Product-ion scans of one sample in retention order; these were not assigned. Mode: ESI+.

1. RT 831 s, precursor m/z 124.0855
82.058 [1%] / 84.054 [1%] / 116.100 [1%] /
124.085 [100%]

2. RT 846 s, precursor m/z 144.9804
121.965 [100%] / 123.962 [7%] / 131.959 [19%] /
144.981 [41%]

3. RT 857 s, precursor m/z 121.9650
121.965 [100%] / 122.058 [2%] / 122.076 [4%]

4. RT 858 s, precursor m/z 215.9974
87.974 [40%] / 90.979 [12%] / 130.061 [7%] /
147.041 [6%] / 156.987 [5%] / 167.066 [7%] /
173.989 [100%] / 174.986 [10%] / 184.880 [7%] /
185.071 [12%] / 190.099 [8%] / 192.018 [9%] /
193.009 [4%] / 193.061 [10%] / 194.104 [8%] /
194.988 [8%] / 204.144 [10%] / 215.998 [8%]

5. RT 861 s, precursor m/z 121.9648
80.937 [1%] / 121.965 [100%]

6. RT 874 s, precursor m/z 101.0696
80.939 [5%] / 101.071 [100%]

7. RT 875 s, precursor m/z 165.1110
81.043 [8%] / 107.060 [10%] / 121.966 [8%] /
123.090 [10%] / 124.082 [13%] / 140.969 [5%] /
148.094 [9%] / 149.079 [8%] / 165.112 [100%]

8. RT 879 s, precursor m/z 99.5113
76.929 [4%] / 78.999 [12%] / 79.991 [4%] /
88.003 [43%] / 89.002 [14%] / 97.008 [100%] /
97.086 [4%] / 97.989 [4%] / 98.008 [33%]

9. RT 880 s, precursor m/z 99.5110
88.004 [60%] / 88.114 [3%] / 88.998 [7%] /
97.008 [100%] / 98.006 [18%]

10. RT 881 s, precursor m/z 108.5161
80.938 [12%] / 86.005 [15%] / 87.003 [31%] /
88.003 [16%] / 91.941 [8%] / 96.991 [12%] /
97.007 [34%] / 98.013 [100%] / 100.948 [7%] /
106.019 [21%]

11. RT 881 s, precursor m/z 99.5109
78.996 [13%] / 79.993 [4%] / 88.003 [58%] /
88.999 [14%] / 92.944 [4%] / 97.008 [100%] /
98.005 [33%]

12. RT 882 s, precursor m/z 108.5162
77.002 [7%] / 77.997 [14%] / 80.924 [4%] /
85.007 [5%] / 86.005 [6%] / 87.002 [100%] /
87.027 [6%] / 88.005 [5%] / 93.952 [4%] /
94.010 [11%] / 95.009 [12%] / 96.008 [68%] /
97.008 [18%] / 98.013 [11%] / 99.947 [7%] /
105.015 [19%] / 107.015 [5%]

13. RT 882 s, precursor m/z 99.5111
79.996 [5%] / 83.994 [7%] / 87.003 [60%] /
88.003 [54%] / 89.001 [14%] / 96.008 [16%] /
97.008 [100%] / 98.006 [51%]

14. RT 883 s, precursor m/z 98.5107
77.997 [5%] / 87.003 [100%] / 88.004 [14%] /
90.945 [8%] / 93.001 [3%] / 96.008 [57%] /
97.009 [43%]

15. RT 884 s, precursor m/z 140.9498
74.949 [2%] / 89.938 [4%] / 90.949 [5%] /
95.972 [3%] / 96.975 [5%] / 97.994 [3%] /
98.974 [11%] / 100.943 [5%] / 102.951 [5%] /
105.953 [3%] / 106.941 [7%] / 107.946 [2%] /
112.954 [3%] / 113.946 [3%] / 114.941 [4%] /
115.960 [4%] / 117.931 [3%] / 119.030 [6%] /
128.951 [6%] / 129.957 [6%] / 129.976 [4%] /
130.964 [3%] / 131.989 [3%] / 132.956 [3%] /
133.867 [3%] / 134.997 [7%] / 136.944 [3%] /
140.950 [100%]

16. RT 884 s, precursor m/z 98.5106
77.995 [3%] / 78.995 [6%] / 86.008 [7%] /
87.002 [78%] / 88.022 [9%] / 89.000 [7%] /
94.870 [3%] / 95.009 [11%] / 96.008 [100%] /
97.008 [24%]

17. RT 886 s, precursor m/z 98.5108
77.997 [11%] / 78.996 [3%] / 82.994 [5%] /
86.004 [4%] / 87.003 [100%] / 88.002 [12%] /
96.008 [71%] / 97.009 [18%]

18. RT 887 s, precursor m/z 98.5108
77.999 [9%] / 87.003 [100%] / 88.002 [11%] /
90.945 [5%] / 96.009 [60%] / 97.008 [9%]

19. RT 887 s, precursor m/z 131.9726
84.960 [14%] / 90.897 [5%] / 109.027 [50%] /
113.962 [70%] / 115.999 [11%] / 116.972 [10%] /
117.930 [10%] / 118.029 [13%] / 121.967 [41%] /
122.972 [6%] / 130.018 [13%] / 131.971 [100%]

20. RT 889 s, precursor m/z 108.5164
77.995 [6%] / 86.005 [17%] / 86.053 [6%] /
87.001 [83%] / 88.023 [6%] / 96.008 [100%] /
97.028 [31%] / 104.953 [5%] / 105.014 [4%] /
106.035 [14%]

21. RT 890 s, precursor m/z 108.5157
77.996 [5%] / 81.935 [4%] / 86.004 [10%] /
87.002 [100%] / 89.963 [6%] / 96.008 [59%] /
97.015 [7%] / 97.950 [4%] / 98.013 [20%] /
99.078 [7%] / 99.950 [5%] / 106.032 [12%]

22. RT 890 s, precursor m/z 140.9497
88.931 [6%] / 90.947 [17%] / 97.029 [8%] /
99.947 [9%] / 101.939 [4%] / 111.970 [6%] /
112.954 [9%] / 113.965 [22%] / 116.986 [27%] /
117.959 [13%] / 118.928 [6%] / 119.954 [6%] /
126.970 [10%] / 130.967 [13%] / 131.969 [7%] /
132.981 [5%] / 134.995 [9%] / 138.047 [8%] /
140.950 [100%]

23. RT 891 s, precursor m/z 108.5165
77.997 [12%] / 86.006 [12%] / 87.003 [100%] /
95.010 [3%] / 96.007 [39%] / 97.008 [6%] /
97.026 [13%] / 98.013 [9%] / 99.947 [7%] /
105.013 [9%] / 106.031 [10%]

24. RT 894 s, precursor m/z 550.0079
89.040 [8%] / 115.957 [19%] / 116.965 [6%] /
133.967 [16%] / 150.964 [7%] / 182.990 [8%] /
236.953 [6%] / 247.891 [6%] / 247.949 [9%] /
321.958 [7%] / 336.803 [7%] / 362.921 [6%] /
379.006 [8%] / 448.806 [7%] / 462.175 [6%] /
493.757 [6%] / 496.476 [16%] / 513.735 [8%] /
519.997 [10%] / 526.276 [9%] / 526.489 [6%] /
526.989 [100%] / 527.286 [6%] / 527.491 [9%] /
527.967 [7%] / 528.986 [6%] / 536.992 [14%] /
540.007 [7%]

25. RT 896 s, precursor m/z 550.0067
115.960 [56%] / 134.975 [9%] / 151.980 [15%] /
264.926 [10%] / 265.909 [9%] / 284.813 [7%] /
305.255 [7%] / 319.937 [10%] / 320.870 [9%] /
337.720 [7%] / 344.371 [8%] / 365.755 [7%] /
367.708 [7%] / 381.286 [7%] / 403.778 [7%] /
433.943 [7%] / 470.962 [7%] / 483.249 [9%] /
495.226 [8%] / 515.483 [7%] / 525.988 [18%] /
526.992 [100%] / 527.492 [10%] / 527.991 [14%] /
528.495 [7%] / 528.989 [8%] / 531.987 [9%] /
536.998 [17%]

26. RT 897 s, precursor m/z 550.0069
113.955 [10%] / 115.957 [56%] / 117.957 [13%] /
133.967 [49%] / 167.935 [15%] / 229.955 [11%] /
233.827 [10%] / 247.930 [12%] / 248.999 [16%] /
268.922 [10%] / 288.005 [10%] / 363.790 [11%] /
411.215 [10%] / 412.793 [12%] / 470.971 [11%] /
479.267 [11%] / 492.378 [13%] / 493.763 [11%] /
496.981 [10%] / 497.663 [12%] / 507.492 [11%] /
515.490 [11%] / 523.703 [14%] / 526.001 [14%] /
526.491 [12%] / 526.988 [100%] / 527.486 [34%] /
539.497 [12%]

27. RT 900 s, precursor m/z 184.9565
74.941 [11%] / 85.943 [9%] / 87.946 [12%] /
90.947 [10%] / 97.967 [19%] / 98.973 [26%] /
99.946 [12%] / 105.935 [9%] / 113.964 [31%] /
115.965 [17%] / 116.946 [19%] / 116.971 [15%] /
118.940 [17%] / 118.983 [15%] / 125.962 [25%] /
128.941 [19%] / 129.961 [13%] / 130.963 [31%] /
139.921 [12%] / 141.957 [100%] / 145.929 [21%] /
148.964 [27%] / 159.968 [85%] / 161.971 [12%] /
163.945 [19%] / 177.974 [16%] / 178.919 [10%] /
183.093 [10%]

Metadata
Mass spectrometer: maXis 4G
Run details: run type: blank
Project: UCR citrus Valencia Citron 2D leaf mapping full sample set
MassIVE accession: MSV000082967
